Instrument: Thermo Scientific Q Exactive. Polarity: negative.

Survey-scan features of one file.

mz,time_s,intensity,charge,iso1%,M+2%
212.067,748,6.4e5,-,-,-
131.044,748,4.8e5,-,-,-
398.150,748,2.0e5,-,-,-
244.970,748,1.1e5,-,-,-
396.144,749,1.9e5,-,-,-
74.999,749,3.5e5,-,-,-
223.056,749,9.5e4,-,-,-
98.007,750,2.4e5,-,-,-
102.056,750,2.9e5,-,-,-
244.977,750,1.4e5,-,-,-
247.948,750,1.5e5,-,-,-
185.154,751,3.4e5,-,-,-
245.216,751,9.8e4,-,-,-
253.086,752,1.4e5,-,-,-
247.943,754,9.6e4,-,-,-
143.991,756,1.2e5,-,-,-
184.994,757,2.0e5,-,-,-
119.947,758,1.0e5,-,-,-
185.156,759,1.3e5,-,-,-
102.056,760,4.4e5,-,-,-
246.056,760,1.6e5,-,-,-
259.129,760,3.4e5,1,12,-
261.067,760,2.6e5,-,-,-
247.032,760,1.5e5,-,-,-
368.076,760,1.3e5,-,-,-
304.060,761,1.8e5,-,-,-
136.051,764,4.7e5,-,-,-
330.020,764,2.6e5,1,8,-
327.046,765,1.8e5,-,-,-
308.098,765,1.3e5,-,-,-
265.082,767,5.2e5,1,13,-
76.970,767,1.2e5,-,-,-
159.029,768,7.6e5,1,7,-
254.015,768,1.2e5,-,-,-
185.155,770,9.7e4,-,-,-
290.088,770,1.3e5,-,-,-
320.073,771,1.1e5,-,-,-
309.039,773,2.7e5,-,-,-
136.051,773,3.3e5,-,-,-
235.953,774,5.4e5,-,-,-
278.000,775,5.2e5,-,-,-
99.006,775,2.1e5,-,-,-
172.957,775,1.2e5,-,-,-
320.047,777,2.0e5,-,-,-
362.102,779,1.5e5,-,-,-
124.010,779,1.2e5,-,-,-
156.023,779,1.1e5,-,-,-
356.171,780,1.3e5,-,-,-
243.092,780,1.3e5,-,-,-
336.048,780,1.2e5,-,-,-
79.957,780,9.2e4,-,-,-
273.052,780,3.3e5,1,9,-
202.072,780,2.9e5,-,-,-
207.080,780,1.3e5,-,-,-
224.023,782,6.0e5,1,7,5
286.123,782,1.6e5,-,-,-
426.012,782,1.1e5,-,-,-
170.045,783,3.8e5,-,-,-
131.035,783,3.6e5,-,-,-
131.046,783,1.6e5,-,-,-
254.981,783,1.5e5,1,25,-
359.124,783,1.3e5,-,-,-
152.986,784,3.0e5,-,-,-
245.114,784,1.6e5,1,26,-
253.086,786,3.2e5,-,-,-
220.028,786,1.9e5,-,-,-
251.052,786,1.7e5,-,-,-
146.045,786,1.3e5,-,-,-
231.098,786,9.8e4,-,-,-
153.998,786,9.2e4,-,-,-
100.077,787,1.1e5,-,-,-
136.051,788,2.4e5,-,-,-
292.080,788,2.0e5,-,-,-
148.024,788,1.9e5,-,-,-
334.078,788,1.4e5,-,-,-
112.985,788,1.1e5,-,-,-
332.991,789,3.1e5,1,15,19
99.009,789,2.5e5,-,-,-
166.996,789,1.5e5,-,-,-
227.936,789,1.2e5,-,-,-
78.035,790,1.9e5,-,-,-
183.012,790,1.3e5,-,-,-
154.014,790,9.7e4,-,-,-
144.959,791,4.5e5,-,-,-
145.071,791,3.3e5,1,9,-
269.002,791,1.9e5,-,-,-
159.066,791,9.5e4,-,-,-
212.092,793,7.0e5,1,9,-
256.082,793,2.9e5,-,-,-
229.991,793,1.9e5,-,-,-
277.049,793,1.5e5,-,-,-
174.040,794,2.8e5,-,-,-
151.018,794,1.1e5,-,-,-
83.025,795,7.5e5,1,5,-
347.102,795,6.3e5,1,13,-
250.992,795,2.7e5,-,-,-
118.014,795,2.2e5,-,-,-
123.902,795,2.1e5,-,-,-
320.047,795,1.4e5,1,36,-
293.044,795,1.1e5,-,-,-
